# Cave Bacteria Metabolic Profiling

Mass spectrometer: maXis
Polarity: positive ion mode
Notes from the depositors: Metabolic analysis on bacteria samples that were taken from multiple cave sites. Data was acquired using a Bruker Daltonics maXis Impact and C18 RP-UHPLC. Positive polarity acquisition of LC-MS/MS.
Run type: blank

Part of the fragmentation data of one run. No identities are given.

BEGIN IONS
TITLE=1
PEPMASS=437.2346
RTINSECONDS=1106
163.144 6
177.047 11
179.146 7
183.057 6
199.080 6
238.118 6
252.112 6
253.191 7
258.882 6
272.158 6
321.197 6
325.178 6
369.041 6
437.233 100
END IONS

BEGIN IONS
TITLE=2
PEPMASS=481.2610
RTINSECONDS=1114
137.129 9
172.098 11
189.913 7
236.125 7
249.191 6
265.137 6
269.143 7
301.145 6
319.351 7
365.202 6
406.198 7
433.405 6
442.327 6
481.260 100
END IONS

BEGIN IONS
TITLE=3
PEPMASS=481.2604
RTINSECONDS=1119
141.098 7
184.890 7
212.087 8
227.983 8
293.196 8
301.143 7
322.699 9
341.148 7
343.218 10
344.228 7
344.284 7
345.299 8
346.245 7
481.260 100
END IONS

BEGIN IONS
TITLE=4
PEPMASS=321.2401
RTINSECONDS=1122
143.086 24
147.116 16
193.157 16
213.023 16
214.051 18
215.036 24
227.985 24
245.995 54
248.020 26
260.013 97
278.022 75
290.020 62
308.032 100
319.198 17
END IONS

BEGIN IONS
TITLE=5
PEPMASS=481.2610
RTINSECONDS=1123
134.064 7
147.010 6
149.131 6
164.929 6
165.021 6
172.096 17
177.124 10
291.267 6
343.224 12
347.041 6
389.260 6
461.420 6
479.236 6
481.262 100
END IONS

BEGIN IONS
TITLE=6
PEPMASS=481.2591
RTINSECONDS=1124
123.121 8
148.072 8
158.080 16
172.090 10
184.890 8
185.023 7
269.120 8
306.903 8
341.233 8
343.219 8
435.335 8
478.411 8
479.290 8
481.262 100
END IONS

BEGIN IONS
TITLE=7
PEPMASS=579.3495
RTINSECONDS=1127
126.939 10
164.918 9
173.102 11
183.059 10
266.943 9
270.044 9
271.130 9
301.139 11
323.188 10
342.218 10
351.320 11
440.327 10
474.358 9
579.350 100
END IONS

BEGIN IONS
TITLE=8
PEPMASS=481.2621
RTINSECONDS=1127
172.091 14
196.985 7
233.232 9
242.243 7
273.156 8
343.212 10
343.255 8
383.913 7
389.271 10
418.403 7
433.343 8
434.457 6
479.295 7
481.261 100
END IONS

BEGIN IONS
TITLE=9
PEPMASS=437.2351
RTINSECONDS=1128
123.121 9
125.067 8
140.071 8
172.088 8
193.160 9
242.881 11
257.783 9
275.108 8
310.217 9
315.702 10
347.222 8
435.223 8
435.310 10
437.237 100
END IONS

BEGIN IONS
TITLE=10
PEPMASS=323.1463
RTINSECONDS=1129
149.129 12
185.019 12
186.005 17
215.038 26
227.982 29
229.997 15
245.997 27
260.010 66
261.009 26
278.021 39
290.023 100
308.031 76
309.024 16
323.147 27
END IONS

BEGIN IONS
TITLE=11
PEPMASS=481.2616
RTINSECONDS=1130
122.102 6
137.127 5
158.086 6
162.906 5
172.096 8
235.179 6
272.148 7
325.978 6
343.234 8
435.271 6
478.232 6
479.244 10
479.304 8
481.261 100
END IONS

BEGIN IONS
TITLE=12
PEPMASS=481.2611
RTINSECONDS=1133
102.972 7
125.095 8
145.105 12
148.101 7
172.095 13
185.889 7
226.150 8
383.162 7
389.289 7
438.439 7
445.287 7
461.443 7
479.319 7
481.260 100
END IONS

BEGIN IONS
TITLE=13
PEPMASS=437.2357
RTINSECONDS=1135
98.105 6
101.060 6
137.062 5
175.936 7
177.855 5
225.191 5
236.128 7
239.051 5
244.118 5
267.111 6
317.244 5
343.296 5
373.078 6
437.235 100
END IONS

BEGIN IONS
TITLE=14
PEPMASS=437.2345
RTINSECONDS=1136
135.003 7
137.141 8
139.145 8
163.149 7
168.012 7
172.100 7
177.048 7
184.885 11
186.114 7
391.259 9
434.287 8
435.271 9
435.304 10
437.233 100
END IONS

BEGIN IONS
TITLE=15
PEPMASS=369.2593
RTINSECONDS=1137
123.077 22
135.118 17
149.134 17
153.092 17
158.083 19
184.887 18
207.211 18
246.151 20
327.237 18
328.120 19
367.078 19
367.196 19
367.251 20
369.260 100
END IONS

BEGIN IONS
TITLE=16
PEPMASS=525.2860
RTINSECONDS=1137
93.064 7
109.102 8
158.082 7
177.092 7
184.888 17
261.120 7
291.277 7
385.820 8
391.196 7
398.205 7
417.351 9
523.415 11
523.464 7
525.289 100
END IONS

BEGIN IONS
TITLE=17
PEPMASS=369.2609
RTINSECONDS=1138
109.102 10
117.068 10
129.065 8
144.063 8
150.823 10
162.095 10
184.889 26
200.950 7
202.068 9
203.951 7
273.143 8
285.340 8
327.227 9
369.260 100
END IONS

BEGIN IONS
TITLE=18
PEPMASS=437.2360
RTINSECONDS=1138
119.063 8
138.139 9
151.060 8
172.098 21
174.087 9
181.083 9
184.890 9
225.180 10
270.316 8
285.259 8
295.147 8
435.246 9
435.313 10
437.235 100
END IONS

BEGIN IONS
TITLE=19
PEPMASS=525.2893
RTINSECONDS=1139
145.105 8
174.040 7
184.886 18
240.086 8
252.880 10
267.054 8
270.299 7
302.172 8
353.256 7
459.033 8
483.402 8
523.472 16
523.523 9
525.287 100
END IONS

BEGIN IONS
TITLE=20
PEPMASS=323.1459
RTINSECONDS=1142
172.093 12
184.894 19
186.006 16
230.002 17
245.994 33
248.013 17
260.010 51
278.021 100
279.019 11
279.920 12
290.022 46
291.031 14
308.030 69
323.145 26
END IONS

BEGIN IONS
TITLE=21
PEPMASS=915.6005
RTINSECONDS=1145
203.075 4
224.879 4
261.101 4
327.987 5
343.912 4
414.930 6
464.869 4
521.274 4
658.902 4
752.758 5
758.906 4
765.491 4
911.527 4
915.602 100
END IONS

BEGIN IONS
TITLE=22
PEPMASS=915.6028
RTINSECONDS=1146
125.132 3
169.215 3
172.092 3
243.948 3
301.002 3
342.862 3
512.768 3
562.199 3
573.048 3
577.683 3
753.451 4
913.586 5
913.780 3
915.603 100
END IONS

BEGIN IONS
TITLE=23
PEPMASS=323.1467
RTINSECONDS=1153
186.006 27
215.033 29
230.002 23
245.995 22
251.123 18
260.010 74
264.035 16
278.022 100
290.022 97
308.031 61
308.069 27
309.032 20
321.240 16
323.145 30
END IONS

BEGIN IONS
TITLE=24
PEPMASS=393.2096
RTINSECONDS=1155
93.068 10
101.054 11
128.986 10
149.020 21
151.148 9
179.138 10
184.887 31
184.989 11
190.108 13
194.097 10
279.262 9
280.156 10
295.229 9
393.210 100
END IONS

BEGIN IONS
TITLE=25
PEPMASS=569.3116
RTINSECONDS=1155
172.095 11
184.888 10
190.904 8
226.952 22
243.095 10
310.832 8
311.293 9
337.100 12
396.083 9
434.892 9
506.517 9
525.394 10
567.284 9
569.313 100
END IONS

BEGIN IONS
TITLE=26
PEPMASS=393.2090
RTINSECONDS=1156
133.090 9
143.001 10
149.021 12
153.129 9
162.911 10
170.920 9
174.986 9
187.124 9
228.025 9
254.101 11
288.205 10
325.218 9
386.191 10
393.206 100
END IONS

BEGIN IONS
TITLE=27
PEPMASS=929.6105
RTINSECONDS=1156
172.095 5
200.953 4
249.104 4
402.294 9
416.304 4
455.306 5
513.794 7
524.469 6
524.797 4
542.897 4
620.575 6
642.141 5
711.482 5
929.614 100
END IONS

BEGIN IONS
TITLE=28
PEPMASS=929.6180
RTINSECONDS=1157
131.066 6
175.035 6
265.261 7
313.320 6
320.862 6
463.889 6
488.016 6
556.773 6
598.959 6
658.658 6
764.854 6
772.647 6
903.970 6
929.620 100
END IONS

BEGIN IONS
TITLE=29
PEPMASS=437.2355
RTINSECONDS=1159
97.062 10
184.888 12
199.002 10
264.081 9
280.133 10
301.143 9
322.171 9
325.322 9
338.174 10
348.290 9
378.094 12
395.347 9
434.329 9
437.237 100
END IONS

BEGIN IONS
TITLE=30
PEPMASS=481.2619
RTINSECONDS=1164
131.087 6
142.965 6
170.083 8
184.888 10
189.881 9
237.193 6
242.847 6
257.988 6
268.111 7
357.856 6
363.203 6
369.726 6
454.865 6
481.260 100
END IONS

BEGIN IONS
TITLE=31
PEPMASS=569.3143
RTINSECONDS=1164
167.081 9
172.121 11
184.891 13
226.952 14
242.931 9
266.869 9
279.185 9
283.269 12
312.891 9
365.120 9
402.841 11
440.916 13
525.294 9
569.316 100
END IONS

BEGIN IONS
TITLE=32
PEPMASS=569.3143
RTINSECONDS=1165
158.962 7
172.097 13
180.866 7
206.925 7
225.168 8
226.951 11
236.923 7
283.262 8
284.910 7
301.167 9
323.177 6
341.795 7
567.745 9
569.311 100
END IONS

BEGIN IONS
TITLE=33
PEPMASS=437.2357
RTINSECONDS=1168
108.878 5
130.873 7
144.070 6
162.019 7
169.093 7
184.887 16
199.033 5
219.139 6
224.119 5
322.888 5
343.329 5
357.190 5
435.278 7
437.235 100
END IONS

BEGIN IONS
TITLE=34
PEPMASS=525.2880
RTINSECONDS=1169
143.146 8
188.978 11
195.065 7
208.211 7
226.081 8
233.962 7
248.129 7
252.880 8
277.146 7
297.110 7
346.784 8
454.250 8
486.466 8
525.288 100
END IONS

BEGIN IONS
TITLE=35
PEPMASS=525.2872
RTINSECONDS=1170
153.085 7
171.954 8
184.886 11
193.198 8
200.972 8
252.870 8
322.799 8
331.004 8
357.043 8
369.810 8
419.228 8
482.799 8
523.268 8
525.286 100
END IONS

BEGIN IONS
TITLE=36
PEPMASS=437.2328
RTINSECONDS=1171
138.069 9
141.957 8
156.829 9
162.997 9
184.892 14
194.089 10
196.094 9
213.183 8
226.075 8
249.110 10
252.869 9
291.165 8
397.151 8
437.235 100
END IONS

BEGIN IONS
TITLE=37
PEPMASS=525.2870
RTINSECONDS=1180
156.148 10
213.038 9
238.296 9
249.079 9
254.095 12
327.916 9
356.150 8
365.651 8
408.735 9
428.746 9
475.238 8
475.290 8
520.045 8
525.287 100
END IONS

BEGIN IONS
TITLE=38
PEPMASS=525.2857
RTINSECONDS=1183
158.964 6
172.094 12
176.997 5
201.077 6
203.001 6
216.019 5
242.252 6
252.990 6
357.765 7
386.309 7
395.813 6
418.826 6
435.767 7
525.289 100
END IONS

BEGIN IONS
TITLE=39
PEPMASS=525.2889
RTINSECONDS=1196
169.970 7
269.081 7
355.192 11
397.294 7
403.387 7
405.333 7
426.846 11
427.989 7
434.842 7
436.830 6
437.724 8
440.832 7
465.246 7
525.287 100
END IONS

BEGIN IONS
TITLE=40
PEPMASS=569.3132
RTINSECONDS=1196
171.802 12
295.871 11
301.195 11
338.840 11
379.761 11
435.842 13
439.297 11
440.102 11
485.235 11
503.141 16
521.143 13
538.159 10
541.975 10
569.312 100
END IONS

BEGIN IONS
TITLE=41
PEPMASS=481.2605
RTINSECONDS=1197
135.914 9
136.060 7
192.977 7
237.107 7
266.148 7
271.072 8
276.167 7
290.796 7
296.288 7
343.060 7
392.955 8
441.136 9
476.187 7
481.261 100
END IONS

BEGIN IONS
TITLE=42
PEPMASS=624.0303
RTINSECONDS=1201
289.945 2
331.952 2
351.957 3
393.968 5
413.968 2
415.971 3
455.987 3
475.991 5
477.986 5
478.992 2
540.002 14
558.012 5
622.026 100
624.029 3
END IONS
